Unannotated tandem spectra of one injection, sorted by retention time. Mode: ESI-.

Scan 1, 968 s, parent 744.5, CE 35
['280.7','100' '254.6','76' '744.3','67' '369.1','22' '380.4','17' '408.3','16' '370.3','12' '378.7','10' '550.6','10' '580.4','10' '608.2','10' '704.6','9' '453.4','9' '461.8','9' '475.3','9' '479.8','9' '254.1','8' '332.6','8' '499.2','8' '604.5','8' '644.4','8' '447.5','7' '457.1','7' '472.5','7' '356.6','6' '392.3','6' '440.4','6' '476.4','6' '505.8','6' '252.2','5' '282.6','5' '432.5','5' '458.0','5' '506.5','5' '518.4','5' '578.4','5']

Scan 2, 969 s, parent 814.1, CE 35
['693.9','100' '495.6','60' '685.8','53' '479.2','40' '707.8','40' '569.5','30' '396.4','23' '497.4','23' '365.4','20' '414.4','20' '594.5','20' '669.6','20' '416.4','17' '793.8','17' '363.4','13' '490.1','13' '753.7','13' '796.9','13' '437.1','7' '504.5','7' '667.6','7']

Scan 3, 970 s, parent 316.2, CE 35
['316.1','100' '255.3','91' '295.4','86' '229.4','71' '171.4','57' '215.4','52' '275.5','46' '297.2','43' '231.3','34' '213.6','33' '227.2','32' '235.4','30' '247.3','28' '270.2','24' '113.5','23' '160.9','20' '180.4','20' '211.4','20' '142.4','19' '190.2','19' '191.4','18' '267.6','18' '269.5','18' '249.2','8' '202.2','5' '273.3','5' '161.2','4' '185.8','4']

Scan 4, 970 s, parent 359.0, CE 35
['318.4','100' '338.4','96' '316.5','69' '298.3','62' '274.4','45' '254.4','38' '313.0','19' '310.5','19' '214.7','15' '290.1','15' '232.5','14' '278.3','14' '232.1','11' '226.6','11' '330.3','11' '206.3','10' '272.3','8' '186.4','8' '224.3','8' '301.9','7' '230.4','6' '124.1','6' '234.6','5' '250.6','4' '292.1','4']

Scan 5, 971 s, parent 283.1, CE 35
['214.5','100' '222.5','77' '262.5','46' '264.6','41' '180.6','32' '242.4','32' '198.6','28' '216.5','28' '192.2','26' '158.3','23' '254.4','21' '194.3','21' '178.4','20' '170.1','11' '198.1','10' '202.5','9' '130.4','7' '166.3','7' '116.0','4']

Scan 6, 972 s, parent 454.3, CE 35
['407.7','100' '393.5','27' '454.4','27' '413.4','23' '387.8','22' '433.4','19' '374.3','19' '310.5','18' '394.4','17' '414.5','17' '353.6','11' '434.4','11' '320.4','10' '325.4','9' '305.2','9' '327.6','9' '329.4','9' '313.5','8' '343.8','8' '349.4','7' '309.4','7' '301.3','6' '345.6','6' '368.4','6' '383.2','6' '307.8','5' '367.5','5' '373.4','5' '179.8','5' '317.5','5' '326.4','5' '337.3','5' '338.2','5' '304.6','5' '346.3','4' '352.3','4']

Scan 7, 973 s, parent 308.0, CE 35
['287.4','100' '247.3','91' '267.3','84' '243.6','72' '223.9','62' '182.1','47' '196.6','47' '239.2','47' '203.4','44' '167.3','38' '207.3','38' '224.6','38' '221.4','36' '261.4','36' '227.3','33' '229.1','33' '169.4','30' '205.3','28' '219.3','25' '200.8','23' '183.5','22' '289.2','22' '177.4','20' '193.2','20' '308.3','20' '212.2','19' '262.2','19' '263.5','17' '159.3','16' '245.2','6' '208.0','5' '217.2','5' '268.8','5']

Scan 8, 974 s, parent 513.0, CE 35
['368.4','100' '492.5','89' '304.4','84' '412.4','77' '452.3','74' '472.4','74' '328.5','71' '432.4','67' '348.4','55' '392.3','51' '326.6','47' '386.4','41' '340.6','39' '388.5','38' '324.5','34' '300.6','32' '346.5','26' '408.5','25' '303.4','24' '318.6','22' '338.4','22' '350.4','21' '364.4','21' '336.4','20' '384.3','20' '306.7','18' '344.7','18' '372.4','18' '376.4','18' '320.6','16' '406.3','16' '454.1','16' '455.5','16' '354.5','16' '311.6','14' '332.3','14']

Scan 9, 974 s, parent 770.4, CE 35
['280.5','100' '770.6','40' '750.7','34' '298.3','30' '459.6','30' '567.1','28' '544.5','27' '471.1','26' '510.6','26' '428.5','25' '650.5','23' '308.6','22' '387.4','22' '452.3','21' '661.8','21' '306.7','20' '337.4','20' '444.4','20' '490.3','20' '316.5','19' '420.3','19' '709.8','19' '729.6','18' '475.5','17' '478.4','17' '480.0','17' '582.6','17' '604.5','17' '356.5','16' '438.4','16' '390.3','15' '440.2','15' '493.5','15' '566.4','15' '610.4','15' '649.7','15']

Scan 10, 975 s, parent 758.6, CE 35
['758.7','100' '594.6','49' '618.5','46' '514.5','44' '738.7','43' '308.6','38' '488.4','38' '554.5','38' '718.8','37' '678.6','36' '510.4','35' '468.5','32' '398.5','30' '470.5','30' '512.4','30' '634.5','27' '434.7','27' '638.8','27' '658.6','26' '698.6','26' '297.4','23' '340.7','23' '454.3','21' '372.3','20' '346.4','20' '494.4','20' '314.2','19' '614.6','19' '650.7','19' '388.5','18' '404.3','17' '486.5','17' '534.4','17' '472.4','16' '474.5','16' '500.6','16']

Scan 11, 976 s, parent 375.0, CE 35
['354.4','100' '314.4','87' '334.4','75' '356.5','22' '306.4','21' '274.3','16' '304.5','16' '310.6','14' '326.5','13' '294.4','13' '230.4','12' '270.3','12' '298.2','11' '204.3','10' '244.7','9' '268.3','8' '330.7','7' '266.4','7' '186.6','6' '308.6','6' '250.1','6' '212.5','5' '226.6','5' '209.9','5' '242.6','5' '208.8','5' '223.2','5' '346.2','5' '286.2','4']

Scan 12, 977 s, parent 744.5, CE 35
['280.6','100' '744.2','31' '282.7','30' '254.7','29' '744.7','21' '378.4','18' '488.4','17' '369.5','16' '281.7','15' '532.1','14' '377.2','12' '446.3','11' '416.0','10' '479.9','10' '474.6','9' '484.4','9' '396.5','8' '664.9','8' '254.1','7' '356.1','7' '300.5','6' '496.7','6' '360.4','5' '500.6','5' '536.7','5' '365.3','5' '398.5','5' '498.6','5' '518.5','5' '620.4','5' '676.7','5' '376.4','4' '440.3','4' '519.7','4' '560.6','4' '624.5','4']

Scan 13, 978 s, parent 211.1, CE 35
['136.4','100' '170.3','44' '190.4','42' '142.3','32' '211.2','25' '166.5','19' '182.2','11' '146.2','11' '191.4','8' '165.2','7' '150.0','6' '172.4','4']

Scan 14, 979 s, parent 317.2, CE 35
['274.4','100' '256.4','83' '232.3','59' '296.4','52' '276.4','38' '168.4','36' '212.3','32' '228.2','31' '214.2','26' '204.5','23' '192.3','21' '253.1','19' '252.6','18' '268.2','18' '277.1','17' '170.4','16' '196.4','16' '301.4','14' '230.5','13' '272.3','13' '182.2','12' '184.4','12' '270.6','12' '244.2','12' '254.2','12' '275.1','12' '228.7','7' '189.2','7' '198.2','7' '230.1','7']

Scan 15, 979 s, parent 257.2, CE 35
['196.4','100' '154.3','95' '238.4','27' '236.4','19' '197.0','11' '155.0','11' '168.6','8' '208.5','6' '102.3','6' '216.0','4']

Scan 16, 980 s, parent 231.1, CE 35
['182.7','100' '210.5','66' '190.4','48' '142.7','37' '115.9','31' '118.2','29' '166.0','23' '170.5','22' '140.3','15' '141.6','14' '162.2','12' '167.3','12' '184.7','12' '187.3','12' '201.4','12' '186.6','11' '174.2','9' '214.4','9' '114.4','8']

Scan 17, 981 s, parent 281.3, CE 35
['220.4','100' '240.3','61' '260.4','45' '232.4','30' '200.3','26' '192.3','25' '238.5','25' '216.4','19' '176.5','15' '156.6','14' '194.8','14' '180.4','13' '204.4','12' '236.1','11' '221.4','10' '236.6','10' '191.2','6']

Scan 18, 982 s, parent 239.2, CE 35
['154.3','100' '196.4','73' '194.3','68' '218.3','46' '198.4','46' '194.7','43' '170.3','40' '166.6','25' '178.3','24' '168.1','15' '220.4','15' '190.2','11' '195.4','10' '219.5','10' '134.3','9' '152.3','6' '172.5','6' '171.1','5']

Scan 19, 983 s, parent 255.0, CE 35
['170.3','100' '234.4','41' '214.4','34' '194.5','27' '120.5','16' '190.4','16' '142.4','15' '168.4','15' '214.9','13' '210.6','8' '148.6','7' '186.5','7' '162.4','7' '206.4','7' '208.0','7' '114.0','6' '136.3','6' '192.5','4']

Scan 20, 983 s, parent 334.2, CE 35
['313.4','100' '253.3','43' '266.1','25' '334.3','24' '204.5','23' '229.5','23' '287.4','23' '245.3','20' '293.3','20' '273.2','18' '293.6','14' '305.5','13' '209.3','12' '246.3','12' '314.6','11' '225.5','8' '249.1','8' '289.4','7' '315.3','7' '233.4','5' '241.6','5' '177.1','4']

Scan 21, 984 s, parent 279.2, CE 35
['258.4','100' '238.3','88' '194.3','35' '210.4','22' '218.0','22' '234.4','21' '190.4','20' '218.5','18' '230.4','15' '116.4','12' '174.7','11' '134.2','9' '202.1','8' '236.5','8' '136.2','8' '154.2','8' '232.5','7' '214.4','6' '130.1','5']

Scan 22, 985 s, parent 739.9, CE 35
['739.8','100' '535.5','50' '312.1','30' '659.8','30' '579.5','29' '699.7','25' '371.5','22' '411.4','21' '475.3','21' '409.5','18' '493.3','18' '505.9','18' '324.6','17' '449.3','17' '639.7','16' '679.6','16' '305.9','15' '395.4','15' '533.7','15' '620.1','15' '297.4','14' '394.5','14' '443.3','14' '490.5','14' '507.5','14' '555.6','14' '575.4','14' '599.4','14' '719.9','14' '556.7','13' '339.2','12' '379.4','12' '405.4','12' '539.6','12' '571.7','12' '483.4','11']

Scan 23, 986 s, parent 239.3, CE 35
['194.4','100' '154.3','38' '196.4','34' '170.5','33' '210.5','25' '218.4','25' '178.3','13' '198.4','13' '108.4','9' '222.4','9' '124.4','8' '174.2','7' '166.5','6' '156.3','5' '104.6','5' '136.0','4' '143.0','4' '158.0','4']

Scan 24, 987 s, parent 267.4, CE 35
['226.3','100' '246.4','96' '206.3','75' '222.5','69' '267.5','63' '178.4','53' '136.3','49' '182.3','48' '180.3','41' '198.5','40' '162.2','39' '238.5','39' '108.3','27' '216.4','25' '116.3','24' '130.1','24' '184.3','23' '140.2','22' '267.2','18' '223.2','14' '249.0','12' '160.2','11' '217.1','6' '176.2','5' '178.8','5' '157.1','4' '227.1','4']

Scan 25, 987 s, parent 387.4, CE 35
['238.4','100' '280.5','80' '340.5','45' '196.3','16' '366.4','14' '326.4','10' '306.5','9' '302.4','8' '346.5','7' '242.4','6' '298.5','6' '387.3','5' '281.5','4' '342.8','4']

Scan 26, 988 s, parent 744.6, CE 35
['744.6','100' '280.6','70' '500.4','45' '282.5','42' '436.6','36' '664.6','36' '564.6','35' '308.3','30' '450.2','30' '684.7','30' '440.5','26' '580.8','26' '254.7','22' '452.7','22' '326.3','20' '369.5','20' '402.3','20' '584.6','20' '370.4','17' '704.6','17' '536.8','14' '404.2','13' '432.5','13' '355.7','12' '380.9','12' '386.4','12' '466.5','12' '514.4','12' '560.6','12' '604.4','12' '254.2','9' '300.2','9' '390.3','9' '391.4','9' '412.4','9' '477.3','9']

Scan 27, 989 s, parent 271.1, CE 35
['250.4','100' '230.4','90' '210.5','67' '186.3','65' '204.3','37' '182.3','31' '166.3','30' '224.5','25' '202.5','24' '206.3','24' '208.5','21' '242.3','15' '162.5','13' '190.3','13' '168.3','13' '268.8','12' '164.4','11' '198.8','10' '222.2','10' '146.1','9' '227.2','5' '154.1','4' '207.2','4']

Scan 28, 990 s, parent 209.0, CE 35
['144.3','100' '188.5','77' '180.4','59' '168.4','48' '164.5','47' '120.4','37' '104.4','34' '142.3','24' '140.4','21' '124.2','20' '209.2','15' '136.3','10' '148.4','10' '160.4','10' '155.6','8' '165.2','8']

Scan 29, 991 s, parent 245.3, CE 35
['224.3','100' '180.3','93' '204.3','77' '216.4','33' '245.4','21' '176.4','18' '184.2','13' '136.2','12' '183.0','12' '160.2','8' '108.2','7' '178.8','7' '198.6','7' '118.1','6' '157.1','6' '182.5','6' '196.5','5' '200.6','5' '146.5','4' '155.0','4' '199.2','4' '205.2','4']

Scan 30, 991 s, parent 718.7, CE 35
['254.7','100' '618.6','80' '474.5','78' '578.5','70' '472.3','63' '388.5','58' '658.6','55' '638.7','52' '698.6','52' '438.4','50' '494.4','50' '410.5','47' '479.8','47' '514.5','47' '312.4','43' '454.5','43' '492.4','43' '538.3','43' '434.3','40' '448.3','40' '498.5','40' '348.3','37' '554.6','37' '594.5','37' '426.5','35' '718.8','35' '370.5','33' '518.6','32' '422.5','30' '436.1','30' '604.7','30' '678.5','30' '424.3','28' '482.2','28' '464.3','27' '354.5','25']

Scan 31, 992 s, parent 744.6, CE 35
['280.5','100' '744.8','51' '254.5','48' '664.8','36' '479.7','35' '704.6','28' '500.5','27' '604.6','25' '540.6','24' '298.3','22' '684.6','22' '474.3','20' '620.5','18' '358.2','18' '330.3','17' '516.4','17' '598.7','16' '310.1','14' '416.5','13' '467.3','13' '316.5','12' '412.1','12' '315.4','12' '382.4','12' '424.4','12' '364.4','10' '373.3','10' '483.3','10' '582.5','10' '584.6','10' '624.7','10' '282.5','10' '369.2','10' '426.3','9' '428.3','9' '564.5','9']

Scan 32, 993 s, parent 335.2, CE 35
['314.4','100' '294.3','51' '274.4','41' '230.4','37' '306.3','21' '210.3','18' '234.4','16' '190.5','15' '206.6','15' '246.4','13' '226.3','12' '254.4','11' '228.3','10' '316.3','9' '182.4','9' '288.6','9' '248.4','8' '263.2','8' '266.3','8' '202.3','8' '172.6','7' '290.4','7' '244.4','6' '214.3','5' '164.2','5' '166.1','4']

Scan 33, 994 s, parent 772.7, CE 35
['772.4','100' '458.6','70' '508.3','40' '308.6','35' '525.5','33' '752.9','30' '442.6','28' '612.3','28' '466.7','27' '462.4','26' '520.8','26' '628.7','26' '344.4','24' '304.4','23' '672.6','22' '282.8','21' '354.5','20' '732.7','20' '488.6','19' '604.5','18' '402.7','17' '510.0','17' '280.5','16' '588.6','16' '592.4','16' '472.0','14' '556.6','14' '624.6','14' '356.4','13' '394.2','12' '410.4','12' '430.4','12' '506.5','11' '632.5','11' '280.9','10' '368.3','10']

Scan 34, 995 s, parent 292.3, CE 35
['292.3','100' '231.3','27' '272.3','24' '263.4','18' '271.4','17' '232.4','14' '244.4','14' '252.4','13' '251.3','12' '184.7','11' '187.4','11' '228.3','10' '199.4','10' '248.5','9' '180.3','9' '178.4','7' '225.5','7' '247.3','7' '119.9','6' '243.2','6' '245.9','6' '180.8','5' '207.2','4' '212.1','3' '221.3','3' '274.3','3' '138.0','2' '264.2','2' '204.2','2' '158.2','2' '136.2','2' '229.2','2' '249.9','1']

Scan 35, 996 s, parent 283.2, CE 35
['262.3','100' '242.4','56' '158.3','36' '222.1','35' '215.2','31' '178.3','28' '238.5','27' '198.3','22' '156.5','20' '194.3','19' '154.4','15' '283.4','14' '264.6','14' '192.1','13' '202.5','12' '166.3','11' '170.3','11' '142.3','10' '138.3','9' '172.0','5']

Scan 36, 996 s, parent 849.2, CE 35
['531.5','100' '684.7','77' '808.7','75' '642.7','68' '708.6','66' '400.6','59' '584.6','57' '662.6','50' '742.9','50' '504.5','45' '544.7','43' '516.5','41' '588.5','41' '540.5','39' '316.8','34' '317.3','34' '434.5','34' '596.5','34' '580.9','32' '668.7','32' '728.6','32' '788.7','32' '330.3','30' '664.7','30' '334.6','27' '370.5','27' '396.3','27' '412.4','27' '436.4','27' '518.4','27' '558.5','27' '562.6','27' '746.9','27' '748.8','27' '799.3','27' '849.6','27']

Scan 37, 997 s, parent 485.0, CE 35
['464.4','100' '340.4','68' '356.6','63' '444.4','58' '424.4','48' '360.4','46' '404.4','46' '378.4','38' '318.4','34' '384.5','34' '300.4','29' '364.3','28' '320.5','27' '380.5','23' '338.3','22' '324.6','22' '311.6','19' '344.6','19' '376.3','19' '256.2','16' '358.6','16' '416.5','16' '298.3','14' '315.6','14' '396.5','14' '316.4','14' '349.6','12' '336.4','12' '438.5','11' '400.4','7' '421.4','7' '272.4','6' '328.4','6' '312.5','6' '236.8','6' '436.4','6']

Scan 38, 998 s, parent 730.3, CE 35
['492.0','100' '254.6','73' '544.5','59' '530.6','53' '312.5','43' '669.7','43' '375.7','36' '730.4','32' '526.4','31' '399.5','30' '343.2','28' '469.3','28' '450.1','24' '465.4','24' '519.8','24' '609.4','24' '649.5','24' '401.7','23' '590.8','23' '459.4','22' '543.6','22' '709.7','22' '298.3','20' '322.4','20' '390.5','20' '402.8','20' '415.0','20' '457.4','20' '485.4','20' '548.5','20' '334.4','19' '378.2','19' '427.2','19' '458.5','19' '487.5','19' '505.8','19']

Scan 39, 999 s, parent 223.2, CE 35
['202.4','100' '182.4','84' '116.3','35' '223.2','32' '154.3','27' '178.3','27' '158.8','25' '194.4','24' '155.5','22' '136.3','16' '155.1','14' '140.4','14' '134.5','10' '152.7','10' '158.3','10' '164.0','10' '166.5','10' '129.8','9']

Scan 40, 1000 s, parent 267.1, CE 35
['246.4','100' '178.3','42' '182.4','39' '226.2','39' '206.3','34' '198.3','29' '238.4','28' '202.4','27' '216.3','23' '204.1','14' '130.3','11' '222.4','11' '166.9','7' '220.5','7' '199.0','6' '138.6','5' '183.0','5' '173.3','4' '186.5','4']

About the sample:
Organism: Mus musculus
Mass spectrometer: ABI Sciex 5500 QTrap
Genotype: Gpx4 knockout
Material: embryonic eye lens
Method: EMS with IDA, negative mode, C18
Time: embryonic day 18.5
Sample: chromatography: Reversed phase; Thermo Accucore C18 (100 x 4.6mm, 2um); sample source: Eye lens tissue
Dataset: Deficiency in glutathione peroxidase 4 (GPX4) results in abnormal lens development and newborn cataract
